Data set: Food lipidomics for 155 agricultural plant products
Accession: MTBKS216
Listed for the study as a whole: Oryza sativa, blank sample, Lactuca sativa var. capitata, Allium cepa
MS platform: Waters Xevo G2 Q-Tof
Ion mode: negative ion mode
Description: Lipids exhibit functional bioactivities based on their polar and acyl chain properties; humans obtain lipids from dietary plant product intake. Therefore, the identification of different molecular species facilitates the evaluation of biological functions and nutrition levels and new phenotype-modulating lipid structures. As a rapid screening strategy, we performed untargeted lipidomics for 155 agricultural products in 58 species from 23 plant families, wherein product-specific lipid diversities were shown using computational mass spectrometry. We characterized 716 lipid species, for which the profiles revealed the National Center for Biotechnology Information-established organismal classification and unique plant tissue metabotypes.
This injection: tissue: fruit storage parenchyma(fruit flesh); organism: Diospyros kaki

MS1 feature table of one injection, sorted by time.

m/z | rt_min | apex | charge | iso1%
187.864 | 0.05 | 4.5e2 | - | -
134.867 | 0.05 | 2.4e2 | - | -
130.041 | 0.06 | 1.7e2 | - | -
164.838 | 0.06 | 1.2e2 | - | -
210.954 | 0.08 | 4.1e2 | - | -
206.973 | 0.09 | 3.6e2 | - | -
253.000 | 0.09 | 1.4e2 | - | -
261.897 | 0.09 | 2.1e2 | - | -
125.878 | 0.09 | 2.3e2 | - | -
222.832 | 0.09 | 1.7e2 | - | -
125.873 | 0.10 | 1.9e2 | - | -
318.720 | 0.10 | 1.3e2 | - | -
184.952 | 0.10 | 1.0e2 | - | -
303.936 | 0.11 | 4.7e2 | - | -
168.890 | 0.11 | 1.6e2 | - | -
121.030 | 0.11 | 1.1e2 | - | -
122.037 | 0.11 | 1.0e2 | - | -
195.815 | 0.12 | 4.5e2 | - | -
130.039 | 0.12 | 1.4e2 | - | -
107.028 | 0.12 | 1.4e2 | - | -
141.867 | 0.12 | 2.0e2 | - | -
137.011 | 0.13 | 2.6e2 | - | -
141.876 | 0.13 | 1.2e2 | - | -
341.046 | 0.14 | 3.6e2 | - | -
156.055 | 0.14 | 9.6e1 | - | -
195.810 | 0.14 | 3.2e2 | - | -
119.027 | 0.14 | 1.5e2 | - | -
143.869 | 0.14 | 1.2e2 | - | -
109.044 | 0.15 | 2.3e2 | - | -
132.869 | 0.15 | 1.6e2 | - | -
164.835 | 0.15 | 3.3e2 | - | -
303.945 | 0.15 | 2.7e2 | - | -
189.865 | 0.15 | 2.4e2 | - | -
141.868 | 0.15 | 1.8e2 | - | -
146.942 | 0.16 | 2.4e2 | - | -
253.002 | 0.16 | 9.4e1 | - | -
257.816 | 0.16 | 2.9e2 | - | -
137.014 | 0.17 | 1.6e2 | - | -
127.872 | 0.17 | 1.2e2 | - | -
109.041 | 0.18 | 3.8e2 | - | -
199.807 | 0.18 | 3.6e2 | - | -
318.721 | 0.18 | 1.3e2 | - | -
141.871 | 0.18 | 2.4e2 | - | -
178.976 | 0.19 | 3.9e2 | - | -
197.806 | 0.20 | 3.4e2 | - | -
182.957 | 0.20 | 3.2e2 | - | -
261.896 | 0.20 | 2.9e2 | - | -
305.936 | 0.20 | 2.2e2 | - | -
257.822 | 0.20 | 2.6e2 | - | -
106.043 | 0.20 | 1.4e2 | - | -
189.858 | 0.20 | 1.4e2 | - | -
102.950 | 0.20 | 1.0e2 | - | -
142.885 | 0.21 | 2.7e2 | - | -
120.058 | 0.21 | 1.6e2 | - | -
298.999 | 0.22 | 3.4e2 | - | -
504.171 | 0.27 | 2.7e2 | - | -
133.016 | 0.33 | 4.1e2 | - | -
439.081 | 0.33 | 4.0e2 | - | -
248.009 | 0.33 | 3.6e2 | - | -
208.988 | 0.33 | 3.4e2 | - | -
236.009 | 0.33 | 2.9e2 | - | -
135.030 | 0.35 | 3.8e2 | - | -
144.880 | 0.35 | 1.9e2 | - | -
137.009 | 0.35 | 2.2e2 | - | -
182.835 | 0.35 | 2.0e2 | - | -
144.884 | 0.35 | 1.8e2 | - | -
134.868 | 0.36 | 2.3e2 | - | -
142.883 | 0.36 | 1.7e2 | - | -
134.038 | 0.36 | 1.2e2 | - | -
221.844 | 0.38 | 4.2e2 | - | -
320.715 | 0.38 | 3.4e2 | - | -
255.822 | 0.38 | 2.8e2 | - | -
162.839 | 0.38 | 2.0e2 | - | -
252.989 | 0.38 | 1.6e2 | - | -
141.869 | 0.39 | 2.6e2 | - | -
107.027 | 0.39 | 2.1e2 | - | -
307.855 | 0.40 | 3.4e2 | - | -
341.051 | 0.40 | 2.7e2 | - | -
299.002 | 0.40 | 1.9e2 | - | -
166.911 | 0.40 | 1.1e2 | - | -
162.983 | 0.40 | 2.8e2 | - | -
106.042 | 0.40 | 1.4e2 | - | -
207.918 | 0.41 | 4.7e2 | - | -
116.966 | 0.41 | 3.6e2 | - | -
232.766 | 0.41 | 2.6e2 | - | -
323.998 | 0.41 | 2.6e2 | - | -
153.899 | 0.41 | 1.6e2 | - | -
145.932 | 0.41 | 3.4e2 | - | -
136.912 | 0.41 | 2.2e2 | - | -
322.718 | 0.41 | 2.1e2 | - | -
104.931 | 0.42 | 1.7e2 | - | -
148.051 | 0.42 | 1.6e2 | - | -
119.026 | 0.42 | 1.4e2 | - | -
199.886 | 0.42 | 1.2e2 | - | -
170.878 | 0.43 | 3.9e2 | - | -
136.866 | 0.43 | 1.7e2 | - | -
142.883 | 0.43 | 3.0e2 | - | -
160.848 | 0.43 | 2.1e2 | - | -
137.008 | 0.43 | 2.1e2 | - | -
305.940 | 0.44 | 1.4e2 | - | -
210.951 | 0.45 | 4.3e2 | - | -
160.842 | 0.45 | 2.8e2 | - | -
168.884 | 0.45 | 2.7e2 | - | -
252.993 | 0.45 | 2.0e2 | - | -
144.882 | 0.45 | 1.6e2 | - | -
109.037 | 0.46 | 3.8e2 | - | -
123.060 | 0.46 | 1.6e2 | - | -
320.721 | 0.46 | 4.6e2 | - | -
206.968 | 0.46 | 2.3e2 | - | -
187.863 | 0.47 | 2.1e2 | - | -
322.719 | 0.48 | 3.7e2 | - | -
136.048 | 0.48 | 2.0e2 | - | -
261.899 | 0.48 | 1.5e2 | - | -
303.940 | 0.48 | 2.6e2 | - | -
261.891 | 0.49 | 3.7e2 | - | -
255.822 | 0.50 | 2.5e2 | - | -
318.717 | 0.50 | 1.4e2 | - | -
197.809 | 0.50 | 4.0e2 | - | -
133.014 | 0.50 | 1.4e2 | - | -
339.913 | 0.51 | 2.7e2 | - | -
141.870 | 0.51 | 1.4e2 | - | -
199.806 | 0.52 | 1.8e2 | - | -
187.862 | 0.52 | 1.5e2 | - | -
257.821 | 0.53 | 3.1e2 | - | -
263.890 | 0.53 | 2.4e2 | - | -
162.838 | 0.53 | 2.2e2 | - | -
261.897 | 0.53 | 2.5e2 | - | -
255.824 | 0.53 | 2.2e2 | - | -
339.917 | 0.54 | 1.3e2 | - | -
127.870 | 0.54 | 1.3e2 | - | -
160.842 | 0.54 | 3.3e2 | - | -
162.841 | 0.54 | 2.6e2 | - | -
252.996 | 0.54 | 2.6e2 | - | -
341.055 | 0.54 | 1.3e2 | - | -
134.032 | 0.55 | 1.9e2 | - | -
259.817 | 0.56 | 1.9e2 | - | -
109.039 | 0.57 | 3.0e2 | - | -
324.710 | 0.57 | 2.5e2 | - | -
162.834 | 0.57 | 1.7e2 | - | -
160.841 | 0.57 | 1.7e2 | - | -
305.941 | 0.57 | 1.3e2 | - | -
144.925 | 0.57 | 3.4e2 | - | -
263.892 | 0.57 | 2.0e2 | - | -
261.895 | 0.58 | 2.6e2 | - | -
134.039 | 0.58 | 9.7e1 | - | -
255.823 | 0.60 | 3.3e2 | - | -
133.014 | 0.60 | 2.7e2 | - | -
249.956 | 0.60 | 2.6e2 | - | -
101.932 | 0.60 | 1.9e2 | - | -
158.973 | 0.61 | 1.9e2 | - | -
178.977 | 0.61 | 3.9e2 | - | -
210.949 | 0.61 | 3.1e2 | - | -
199.806 | 0.61 | 2.2e2 | - | -
206.969 | 0.62 | 2.9e2 | - | -
106.043 | 0.62 | 2.0e2 | - | -
220.843 | 0.63 | 2.1e2 | - | -
195.812 | 0.63 | 4.3e2 | - | -
243.897 | 0.63 | 2.0e2 | - | -
134.033 | 0.63 | 1.1e2 | - | -
142.038 | 0.63 | 1.0e2 | - | -
170.886 | 0.63 | 1.0e2 | - | -
257.815 | 0.64 | 4.2e2 | - | -
133.041 | 0.64 | 1.9e2 | - | -
162.985 | 0.64 | 1.5e2 | - | -
110.042 | 0.64 | 1.4e2 | - | -
320.721 | 0.64 | 4.2e2 | - | -
107.026 | 0.64 | 2.4e2 | - | -
182.956 | 0.64 | 2.0e2 | - | -
162.838 | 0.65 | 1.7e2 | - | -
182.839 | 0.66 | 1.7e2 | - | -
206.971 | 0.67 | 3.5e2 | - | -
261.890 | 0.67 | 3.0e2 | - | -
133.016 | 0.67 | 2.0e2 | - | -
305.933 | 0.67 | 1.8e2 | - | -
136.051 | 0.67 | 1.1e2 | - | -
160.846 | 0.67 | 2.4e2 | - | -
100.935 | 0.67 | 4.5e2 | - | -
303.936 | 0.67 | 1.9e2 | - | -
257.820 | 0.68 | 4.7e2 | - | -
199.810 | 0.68 | 3.2e2 | - | -
187.858 | 0.68 | 1.9e2 | - | -
164.837 | 0.68 | 1.3e2 | - | -
223.842 | 0.68 | 1.2e2 | - | -
322.715 | 0.69 | 4.7e2 | - | -
197.804 | 0.69 | 4.2e2 | - | -
125.874 | 0.69 | 1.9e2 | - | -
142.882 | 0.70 | 1.7e2 | - | -
320.714 | 0.70 | 2.9e2 | - | -
257.825 | 0.70 | 2.5e2 | - | -
293.174 | 0.70 | 2.4e2 | - | -
118.925 | 0.70 | 2.0e2 | - | -
100.934 | 0.70 | 3.8e2 | - | -
318.719 | 0.71 | 2.0e2 | - | -
106.040 | 0.71 | 1.8e2 | - | -
121.044 | 0.71 | 1.4e2 | - | -
182.840 | 0.71 | 1.2e2 | - | -
180.843 | 0.72 | 3.9e2 | - | -
257.820 | 0.72 | 3.5e2 | - | -
303.940 | 0.72 | 3.3e2 | - | -
121.041 | 0.72 | 2.0e2 | - | -
